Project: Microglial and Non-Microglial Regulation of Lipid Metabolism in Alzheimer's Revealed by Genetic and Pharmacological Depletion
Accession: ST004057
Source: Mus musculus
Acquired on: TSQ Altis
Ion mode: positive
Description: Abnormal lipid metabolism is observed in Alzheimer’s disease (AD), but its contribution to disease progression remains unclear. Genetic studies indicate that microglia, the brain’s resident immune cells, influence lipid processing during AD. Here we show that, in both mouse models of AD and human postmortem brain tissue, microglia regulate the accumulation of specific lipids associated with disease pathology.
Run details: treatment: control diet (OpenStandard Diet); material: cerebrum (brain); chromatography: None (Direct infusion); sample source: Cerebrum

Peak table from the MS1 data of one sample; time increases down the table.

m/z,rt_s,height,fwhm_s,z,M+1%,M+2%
884.6,374,2.0e5,25,-,-,-
822.6,375,4.0e5,30,-,-,-
831.6,375,2.8e5,24,-,-,-
729.6,375,2.3e5,10,-,-,-
690.2,375,2.3e5,14,-,-,-
718.5,375,2.1e5,48,-,-,-
655.3,375,2.0e5,22,-,-,-
894.6,375,1.9e5,19,-,-,-
821.5,376,3.9e5,14,-,-,-
728.5,376,2.0e5,24,-,-,-
749.8,377,3.3e5,8,-,-,-
633.5,377,2.9e5,22,-,-,-
651.4,377,2.5e5,26,-,-,-
727.8,377,2.3e5,13,-,-,-
617.6,377,2.1e5,15,-,-,-
722.5,378,6.3e5,23,-,-,-
625.2,378,2.5e5,18,-,-,-
716.4,378,2.2e5,25,-,-,-
715.5,378,2.2e5,23,-,-,-
648.4,378,1.9e5,13,-,-,-
845.8,378,2.9e5,10,-,-,-
745.5,378,2.9e5,8,-,-,-
897.5,378,2.4e5,18,-,-,-
693.5,379,4.4e5,87,-,-,-
751.2,379,3.6e5,21,-,-,-
639.4,379,2.1e5,18,1,65,-
778.3,380,4.9e5,7,-,-,-
619.4,380,2.3e5,14,1,63,-
690.5,380,2.3e5,18,-,-,-
857.5,380,2.1e5,15,-,-,-
705.1,380,2.0e5,16,-,-,-
855.6,381,2.6e5,24,-,-,-
717.5,381,2.1e5,34,-,-,-
615.0,381,2.0e5,10,-,-,-
611.3,381,2.0e5,18,-,-,-
687.3,382,2.4e5,11,-,-,-
662.5,382,1.9e5,20,-,-,-
886.5,382,1.9e5,37,-,-,-
725.5,382,3.7e5,23,-,-,-
669.4,382,2.9e5,23,-,-,-
667.4,382,2.7e5,21,-,-,-
609.4,382,2.3e5,18,-,-,-
870.6,382,2.3e5,26,-,-,-
629.3,382,2.2e5,14,-,-,-
868.5,382,2.2e5,22,-,-,-
663.0,382,2.0e5,14,-,-,-
647.5,383,2.7e5,26,-,-,-
862.6,383,2.6e5,24,1,48,-
879.5,383,2.0e5,25,-,-,-
710.6,385,5.6e5,23,-,-,-
844.6,385,3.0e5,24,-,-,-
688.6,385,2.3e5,14,-,-,-
880.5,385,2.0e5,25,-,-,-
632.9,385,1.9e5,8,-,-,-
720.0,385,1.9e5,9,-,-,-
877.1,385,1.9e5,7,-,-,-
677.4,386,2.7e5,23,-,-,-
689.6,386,2.3e5,23,-,-,-
638.9,386,2.1e5,19,-,-,-
729.6,386,1.9e5,8,-,-,-
819.6,386,4.1e5,18,-,-,-
707.2,386,2.4e5,9,-,-,-
830.2,386,2.2e5,14,-,-,-
705.5,386,2.0e5,14,-,-,-
623.4,387,3.1e5,22,-,-,-
716.9,387,2.5e5,23,-,-,-
871.7,387,2.1e5,7,-,-,-
874.6,387,1.9e5,22,-,-,-
821.7,388,3.6e5,13,-,-,-
631.2,388,2.3e5,14,-,-,-
915.8,388,2.2e5,14,-,-,-
867.5,388,2.1e5,19,-,-,-
609.0,388,2.0e5,6,-,-,-
720.5,388,1.9e5,19,-,-,-
826.6,389,3.0e5,63,-,-,-
869.3,389,2.1e5,7,-,-,-
601.1,389,1.9e5,13,-,-,-
749.7,390,3.4e5,11,-,-,-
661.5,390,3.0e5,8,-,-,-
624.8,390,2.9e5,11,-,-,-
825.6,390,2.6e5,26,-,-,-
719.5,390,2.5e5,24,-,-,-
632.5,390,2.2e5,22,-,-,-
864.6,390,2.1e5,12,-,-,-
641.3,390,2.0e5,17,-,-,-
605.1,390,2.0e5,6,1,62,-
723.9,393,4.7e5,4,-,-,-
731.7,394,2.4e5,4,-,-,-
857.5,398,1.9e5,10,-,-,-
733.8,398,2.4e5,7,-,-,-
676.0,398,2.1e5,13,-,-,-
724.9,401,3.7e5,4,-,-,-
746.7,402,4.0e5,11,-,-,-
746.0,405,2.4e5,3,-,-,-
725.7,405,2.2e5,7,-,-,-
822.2,405,2.1e5,6,-,-,-
751.0,406,2.1e5,4,-,-,-
637.1,411,2.1e5,6,-,-,-
667.7,411,2.1e5,4,-,-,-
898.3,411,2.0e5,138,-,-,-
